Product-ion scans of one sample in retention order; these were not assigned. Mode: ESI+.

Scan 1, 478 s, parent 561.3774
ProductMz     norm. int.
===========================
126.027       35
175.103       19
175.130       11
223.102       29
227.173       13
249.107       54
259.129       28
261.143       34
263.158       56
267.157       34
277.086       29
305.130       31
311.207       30
317.112       38
339.139       14
349.268       45
403.233       18
414.268       41
414.336       28
428.298       11
430.720       15
494.401       18
501.275       19
501.420       31
522.432       20
525.377       20
559.416       79
561.377       1000

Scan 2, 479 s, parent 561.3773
ProductMz     norm. int.
===========================
178.097       112
195.133       130
213.149       109
221.126       130
223.147       98
225.112       166
233.073       71
247.129       130
263.163       235
300.924       52
303.705       30
303.781       27
305.128       191
320.232       61
329.197       96
349.270       150
399.383       46
417.347       141
423.356       55
444.919       41
445.213       123
495.277       68
503.311       52
545.274       134
559.129       98
559.313       73
559.388       221
561.375       1000

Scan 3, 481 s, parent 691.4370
ProductMz     norm. int.
===========================
87.050        26
97.061        27
117.089       56
175.129       42
191.068       42
209.078       171
211.089       28
225.111       32
227.132       29
233.174       61
279.163       29
289.173       33
291.201       29
295.102       27
301.069       25
319.006       29
360.217       31
373.782       29
435.196       92
503.330       89
505.367       71
599.452       27
630.515       29
671.474       37
689.411       31
689.459       51
689.513       47
691.438       1000

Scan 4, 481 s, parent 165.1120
ProductMz     norm. int.
===========================
123.091       211
124.037       97
124.086       466
148.082       114
165.112       1000

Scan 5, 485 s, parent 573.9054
ProductMz     norm. int.
===========================
83.086        196
89.061        517
133.088       1000
177.113       575
219.120       164
221.147       162
233.137       184
239.155       213
283.172       222
297.317       179
309.188       227
314.244       159
336.276       176
342.345       167
399.254       164
421.250       287
463.265       164
485.349       181
494.367       169
525.301       159
543.379       360
563.915       302
565.383       215
565.902       184
569.314       242
570.311       167
571.425       309
573.906       551

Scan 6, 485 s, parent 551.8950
ProductMz     norm. int.
===========================
89.058        385
97.100        251
111.114       164
117.090       171
125.103       221
133.084       434
146.059       186
150.060       171
173.158       186
177.113       1000
211.099       166
221.139       176
283.178       253
289.231       154
342.207       171
417.737       203
438.747       156
449.313       221
532.382       159
535.463       179
540.889       266
543.373       221
543.401       171
543.882       310
549.368       290
549.397       300
550.382       360
551.901       427

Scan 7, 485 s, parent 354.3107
ProductMz     norm. int.
===========================
75.027        35
79.017        42
89.042        42
95.019        38
97.104        37
101.042       75
103.060       66
109.100       30
112.122       42
115.056       44
127.084       33
128.082       34
131.085       98
143.083       47
147.086       87
150.103       42
249.209       32
279.228       32
296.278       37
313.293       134
314.293       47
315.193       30
328.123       30
331.303       1000
332.308       354
333.298       84
349.314       186
350.310       48

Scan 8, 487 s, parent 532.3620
ProductMz     norm. int.
===========================
89.060        517
113.135       116
115.116       224
117.090       545
123.114       119
133.088       381
157.120       127
173.152       229
175.132       535
177.110       116
227.124       346
233.170       295
234.181       141
243.163       118
291.226       209
341.300       136
341.350       270
377.214       326
395.213       137
395.731       172
485.364       126
521.364       303
521.869       149
522.360       144
525.296       238
529.880       194
530.385       119
532.357       1000

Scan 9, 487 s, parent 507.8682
ProductMz     norm. int.
===========================
89.058        1000
93.073        463
117.091       456
127.150       360
131.071       397
133.081       640
135.097       632
141.159       397
151.095       529
155.075       426
161.113       419
177.113       507
210.125       625
223.102       404
225.119       434
232.132       449
271.155       463
333.144       537
333.191       625
341.334       617
373.216       485
380.291       478
381.080       382
397.248       500
424.963       515
499.357       595
499.864       522
505.334       669

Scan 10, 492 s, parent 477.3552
ProductMz     norm. int.
===========================
94.064        58
193.094       57
193.155       83
195.131       61
206.005       44
211.100       36
219.020       54
221.142       72
277.136       68
421.241       44
429.281       55
438.345       47
439.361       43
441.208       50
441.353       69
447.217       21
475.214       36
475.254       40
475.331       33
475.407       61
477.356       1000

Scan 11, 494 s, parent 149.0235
ProductMz     norm. int.
===========================
121.026       140
149.022       1000

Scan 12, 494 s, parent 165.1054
ProductMz     norm. int.
===========================
83.067        321
121.044       142
123.086       211
124.088       1000
148.097       89

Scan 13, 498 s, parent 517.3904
ProductMz     norm. int.
===========================
97.098        125
118.091       257
190.008       170
233.111       340
235.132       271
259.131       167
260.132       181
260.991       125
261.144       535
262.143       170
263.161       156
322.246       181
349.215       125
417.090       188
431.307       167
457.306       108
515.357       299
517.384       1000

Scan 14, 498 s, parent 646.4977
ProductMz     norm. int.
===========================
97.105        132
98.064        106
99.043        88
171.103       86
193.197       106
202.168       76
215.035       99
227.130       113
233.198       76
241.128       83
249.144       77
251.182       74
260.182       100
271.206       74
300.267       70
317.279       63
337.192       63
347.222       63
357.192       65
361.212       116
411.364       84
431.282       67
478.363       79
505.322       72
554.375       83
583.911       102
643.456       77
646.495       1000

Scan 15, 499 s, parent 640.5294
ProductMz     norm. int.
===========================
118.099       212
134.085       179
171.103       245
175.138       167
177.117       254
227.125       203
227.195       149
233.175       251
249.169       224
251.120       155
267.116       152
267.163       206
283.266       200
323.122       152
325.312       158
338.340       170
367.212       257
368.230       287
401.222       152
411.365       227
453.351       140
602.447       230
604.482       146
623.518       257
638.434       197
638.474       364
638.606       131
640.533       1000

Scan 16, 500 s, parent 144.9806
ProductMz     norm. int.
===========================
104.046       425
121.970       508
126.957       151
144.984       1000

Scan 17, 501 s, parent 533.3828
ProductMz     norm. int.
===========================
147.043       74
166.099       63
177.118       67
193.068       52
205.113       43
227.153       48
231.173       35
241.206       72
251.117       27
257.155       74
275.174       45
280.261       52
283.171       33
319.794       53
336.793       46
341.340       55
347.252       53
349.115       39
359.196       51
383.332       51
453.378       80
473.387       29
477.386       41
490.186       43
516.473       52
530.350       50
531.367       156
533.380       1000

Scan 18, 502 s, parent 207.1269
ProductMz     norm. int.
===========================
125.082       114
148.087       234
165.113       284
166.102       216
207.124       1000

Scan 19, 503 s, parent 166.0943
ProductMz     norm. int.
===========================
107.059       29
123.044       52
124.086       412
150.063       33
166.098       1000

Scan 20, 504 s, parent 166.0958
ProductMz     norm. int.
===========================
85.039        41
109.066       53
124.088       221
166.098       1000

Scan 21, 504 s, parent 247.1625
ProductMz     norm. int.
===========================
124.087       1000
148.083       142
165.112       112
171.118       126
203.126       112
204.105       135
207.122       98
207.137       92
247.162       238

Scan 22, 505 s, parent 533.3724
ProductMz     norm. int.
===========================
125.092       81
193.126       127
248.131       129
249.103       109
251.129       79
274.793       97
280.252       107
281.269       99
421.089       145
475.339       71
477.794       28
485.271       32
495.382       83
499.398       69
531.420       36
533.378       1000

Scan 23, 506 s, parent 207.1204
ProductMz     norm. int.
===========================
107.061       545
161.034       358
165.114       1000
165.147       415
166.096       268
181.077       317

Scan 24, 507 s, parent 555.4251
ProductMz     norm. int.
===========================
95.048        190
113.057       135
126.025       138
127.073       93
232.103       85
239.126       172
273.175       119
273.235       122
278.183       116
280.276       262
281.175       182
281.271       212
298.251       108
298.279       296
303.150       116
315.286       90
330.163       177
339.283       188
371.101       101
406.755       98
464.329       153
511.281       153
535.353       93
552.501       167
553.263       138
553.383       111
553.504       87
555.427       1000

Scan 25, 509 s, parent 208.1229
ProductMz     norm. int.
===========================
125.072       281
148.084       232
165.114       1000
166.097       772
166.123       202
191.118       186
208.123       821

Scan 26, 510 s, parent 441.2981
ProductMz     norm. int.
===========================
149.131       130
163.107       105
169.032       124
295.237       55
297.124       67
321.315       51
381.197       86
381.345       57
439.240       40
439.306       80
441.302       1000

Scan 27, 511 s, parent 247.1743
ProductMz     norm. int.
===========================
97.080        83
124.088       1000
205.115       70
206.145       88
230.131       128

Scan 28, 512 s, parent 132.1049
ProductMz     norm. int.
===========================
86.098        1000

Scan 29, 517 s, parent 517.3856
ProductMz     norm. int.
===========================
123.080       117
162.911       150
190.016       123
215.122       42
231.861       33
233.116       1000
233.180       94
234.121       142
235.130       77
251.125       58
258.145       94
411.038       79
459.391       73
501.394       58
515.246       90
515.432       155
517.381       885

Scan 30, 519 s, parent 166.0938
ProductMz     norm. int.
===========================
105.069       25
107.060       16
124.087       119
125.070       44
125.091       22
148.809       8
150.067       13
166.097       1000

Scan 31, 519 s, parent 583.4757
ProductMz     norm. int.
===========================
97.067        156
105.069       166
125.053       103
166.094       83
189.110       276
197.157       116
238.150       176
262.253       121
283.267       126
293.271       126
295.218       188
301.142       148
353.095       33
366.907       133
395.368       1000
397.340       73
413.393       93
425.333       78
437.031       80
445.393       123
481.256       103
535.301       78
566.463       60
566.522       90
567.269       90
567.529       83
580.430       113
581.417       70

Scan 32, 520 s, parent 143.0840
ProductMz     norm. int.
===========================
85.039        279
101.071       1000
121.966       776

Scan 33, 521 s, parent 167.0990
ProductMz     norm. int.
===========================
93.076        420
124.087       1000
124.118       308
125.076       792
148.085       213
151.012       511
152.004       208

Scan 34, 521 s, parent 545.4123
ProductMz     norm. int.
===========================
101.075       144
111.117       124
134.021       38
207.095       91
227.127       111
233.116       109
235.121       82
261.147       591
262.148       104
272.805       58
281.256       98
344.162       80
385.956       40
387.111       71
419.330       71
423.125       82
445.331       78
467.392       71
499.041       69
511.308       98
545.420       1000

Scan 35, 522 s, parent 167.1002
ProductMz     norm. int.
===========================
123.090       111
124.086       1000
125.081       341
126.073       207
151.008       131
167.099       666

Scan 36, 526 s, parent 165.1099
ProductMz     norm. int.
===========================
80.945        61
124.088       389
148.090       130
149.073       172
165.113       1000

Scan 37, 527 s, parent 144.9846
ProductMz     norm. int.
===========================
85.061        62
86.046        90
87.024        114
102.945       58
103.052       148
103.953       135
104.045       349
121.966       994
122.088       26
122.967       62
129.029       82
131.960       186
144.982       1000

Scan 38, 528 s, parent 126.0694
ProductMz     norm. int.
===========================
124.086       42
126.067       1000

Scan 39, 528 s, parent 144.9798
ProductMz     norm. int.
===========================
86.057        77
102.065       124
103.956       83
104.046       927
121.967       743
131.959       94
144.980       1000

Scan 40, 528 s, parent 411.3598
ProductMz     norm. int.
===========================
139.151       85
175.113       123
191.177       33
191.243       100
223.084       88
295.213       120
297.071       75
300.182       45
363.237       70
387.927       128
393.352       138
395.325       108
409.338       133
411.362       1000

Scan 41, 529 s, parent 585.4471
ProductMz     norm. int.
===========================
93.068        63
101.094       45
175.142       123
215.141       73
216.145       101
228.119       36
239.118       53
266.064       48
287.034       56
301.137       74
310.213       56
330.213       49
359.052       53
397.352       104
398.355       55
411.365       1000
411.875       59
412.366       194
413.357       84
414.378       45
417.232       63
435.158       48
486.130       42
527.440       55
531.234       48
583.394       69
583.454       59
583.541       36

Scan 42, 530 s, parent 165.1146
ProductMz     norm. int.
===========================
124.088       880
125.091       157
148.085       147
165.114       1000

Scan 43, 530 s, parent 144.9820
ProductMz     norm. int.
===========================
97.104        131
101.071       75
103.048       195
104.047       602
121.966       862
131.959       187
144.981       1000

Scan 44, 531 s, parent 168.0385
ProductMz     norm. int.
===========================
108.998       643
149.020       333
151.013       857
151.063       857
152.007       1000
168.037       393

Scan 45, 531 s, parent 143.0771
ProductMz     norm. int.
===========================
85.042        322
101.070       1000
143.079       471

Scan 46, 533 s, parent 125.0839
ProductMz     norm. int.
===========================
83.059        62
107.059       35
125.083       1000

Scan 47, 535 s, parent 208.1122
ProductMz     norm. int.
===========================
103.952       62
134.074       121
148.085       334
150.067       114
165.117       1000
166.100       317
168.088       162
192.035       197

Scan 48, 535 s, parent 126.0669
ProductMz     norm. int.
===========================
125.088       1000
126.067       922
126.091       242
126.407       45
126.463       32

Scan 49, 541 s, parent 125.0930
ProductMz     norm. int.
===========================
83.061        1000

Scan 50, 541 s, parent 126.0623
ProductMz     norm. int.
===========================
124.085       59
126.066       1000

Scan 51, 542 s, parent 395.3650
ProductMz     norm. int.
===========================
131.087       162
137.128       77
155.184       149
168.041       149
171.123       154
213.973       102
215.178       143
227.176       121
247.243       240
248.250       215
273.002       94
276.278       127
289.290       121
299.273       157
325.136       220
327.305       105
331.331       99
363.739       50
374.367       138
395.369       1000

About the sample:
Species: Homo sapiens
Mass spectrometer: maXis
Preparation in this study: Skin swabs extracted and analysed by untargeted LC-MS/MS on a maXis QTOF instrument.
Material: skin swab
Clinical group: healthy
Project: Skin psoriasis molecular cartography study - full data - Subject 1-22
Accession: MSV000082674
